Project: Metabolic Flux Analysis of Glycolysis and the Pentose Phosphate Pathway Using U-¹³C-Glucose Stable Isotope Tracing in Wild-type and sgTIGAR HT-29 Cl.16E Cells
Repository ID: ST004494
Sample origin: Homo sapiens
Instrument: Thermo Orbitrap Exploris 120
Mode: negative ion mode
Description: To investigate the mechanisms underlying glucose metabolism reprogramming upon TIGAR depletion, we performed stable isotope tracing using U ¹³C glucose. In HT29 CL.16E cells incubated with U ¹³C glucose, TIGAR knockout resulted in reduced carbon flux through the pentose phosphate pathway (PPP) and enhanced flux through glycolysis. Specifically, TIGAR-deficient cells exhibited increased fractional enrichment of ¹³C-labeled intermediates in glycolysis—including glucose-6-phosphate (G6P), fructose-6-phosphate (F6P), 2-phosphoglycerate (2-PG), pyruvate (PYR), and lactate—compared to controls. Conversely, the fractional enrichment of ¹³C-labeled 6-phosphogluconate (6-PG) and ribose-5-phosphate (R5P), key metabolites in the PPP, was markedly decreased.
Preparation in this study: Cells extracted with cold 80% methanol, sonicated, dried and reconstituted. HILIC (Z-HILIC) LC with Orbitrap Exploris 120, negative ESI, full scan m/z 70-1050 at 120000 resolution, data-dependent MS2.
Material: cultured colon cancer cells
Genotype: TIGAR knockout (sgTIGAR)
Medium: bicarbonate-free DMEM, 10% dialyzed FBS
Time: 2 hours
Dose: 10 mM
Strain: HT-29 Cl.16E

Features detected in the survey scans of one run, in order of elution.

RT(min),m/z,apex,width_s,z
6.61,800.022,2.5e5,2,-
6.61,275.017,2.1e5,3,-
6.61,813.522,1.9e5,2,1
6.61,554.123,8.0e5,3,-
6.61,178.026,2.2e5,8,-
6.61,875.106,2.1e5,3,-
6.62,175.016,1.1e6,5,-
6.62,116.026,8.5e5,8,-
6.62,85.029,5.4e5,8,-
6.62,558.539,5.0e5,3,2
6.62,168.989,4.8e5,47,-
6.62,86.033,4.2e5,8,-
6.62,560.546,3.6e5,4,-
6.62,235.974,2.1e5,7,-
6.62,252.960,2.1e5,4,-
6.62,864.116,2.8e5,3,2
6.62,90.019,2.2e5,9,-
6.62,570.031,1.8e5,4,-
6.63,173.009,1.3e6,5,1
6.63,87.009,1.1e6,8,-
6.63,308.073,4.3e5,4,1
6.63,130.999,3.8e5,8,-
6.63,561.549,3.0e5,3,-
6.63,128.035,1.1e6,4,-
6.63,558.038,8.0e5,4,1
6.63,89.024,3.3e5,57,-
6.63,131.026,3.1e5,8,-
6.63,297.067,3.0e5,4,2
6.63,70.348,2.6e5,3,-
6.63,555.127,2.6e5,3,-
6.63,288.066,2.0e5,4,-
6.63,152.787,1.9e5,2,-
6.63,353.004,1.9e5,3,-
6.63,202.079,1.9e6,5,1
6.63,615.145,1.3e6,4,-
6.63,296.063,1.0e6,3,2
6.63,143.046,6.9e5,4,-
6.63,135.021,5.3e5,5,-
6.63,482.102,3.5e5,4,-
6.63,179.046,2.9e5,3,-
6.63,281.249,1.8e5,2,-
6.63,561.047,1.8e5,6,-
6.64,203.087,1.4e6,4,-
6.64,254.078,1.1e6,4,1
6.64,307.070,9.2e5,3,2
6.64,201.071,6.7e5,4,-
6.64,210.088,2.6e5,4,-
6.64,866.621,2.6e5,3,1
6.64,74.025,2.6e5,2,-
6.64,89.015,1.9e5,8,-
6.64,316.060,6.0e5,4,2
6.64,618.169,3.1e5,4,1
6.64,176.019,2.2e5,3,-
6.64,638.144,2.0e5,2,-
6.64,146.046,1.9e5,4,-
6.65,326.043,2.2e5,4,-
6.65,133.005,1.8e5,3,-
6.65,114.019,1.5e6,2,-
6.65,115.022,1.5e6,3,-
6.65,129.019,6.0e5,9,-
6.65,308.084,4.8e5,4,-
6.65,307.080,3.0e5,3,-
6.66,197.040,1.4e6,5,1
6.66,175.016,1.0e6,3,-
6.66,88.012,5.3e5,9,-
6.66,649.101,4.9e5,5,-
6.66,637.141,4.5e5,6,-
6.66,317.063,2.2e5,4,-
6.66,286.050,2.0e5,4,-
6.66,886.097,1.7e5,2,-
6.66,281.038,4.6e5,5,-
6.67,333.029,6.8e5,3,2
6.67,334.026,3.1e5,4,2
6.67,70.348,2.9e5,3,-
6.67,667.064,1.6e6,3,1
6.67,657.117,5.5e5,4,1
6.67,636.138,4.8e5,6,-
6.67,361.996,2.8e5,3,-
6.67,651.095,1.8e5,2,-
6.67,363.992,1.8e5,3,-
6.68,689.046,2.5e5,3,-
6.68,334.032,2.1e5,2,-
6.68,655.109,1.8e6,4,1
6.68,671.083,2.5e5,4,1
6.69,677.090,8.3e5,3,1
6.69,78.959,5.9e5,4,-
6.69,526.925,2.5e5,5,-
6.69,693.064,1.8e5,3,-
6.70,112.052,6.4e5,2,-
6.70,236.988,2.6e5,5,-
6.70,135.021,5.3e5,3,-
6.71,442.017,1.5e6,5,1
6.71,447.034,6.0e5,5,1
6.71,134.047,2.9e5,112,-
6.72,189.040,4.3e5,4,1
6.72,463.999,2.5e5,4,1
6.72,112.013,3.7e5,2,-
6.73,141.017,1.7e6,4,-
6.74,78.959,5.6e5,1,-
6.76,146.966,9.6e5,5,-
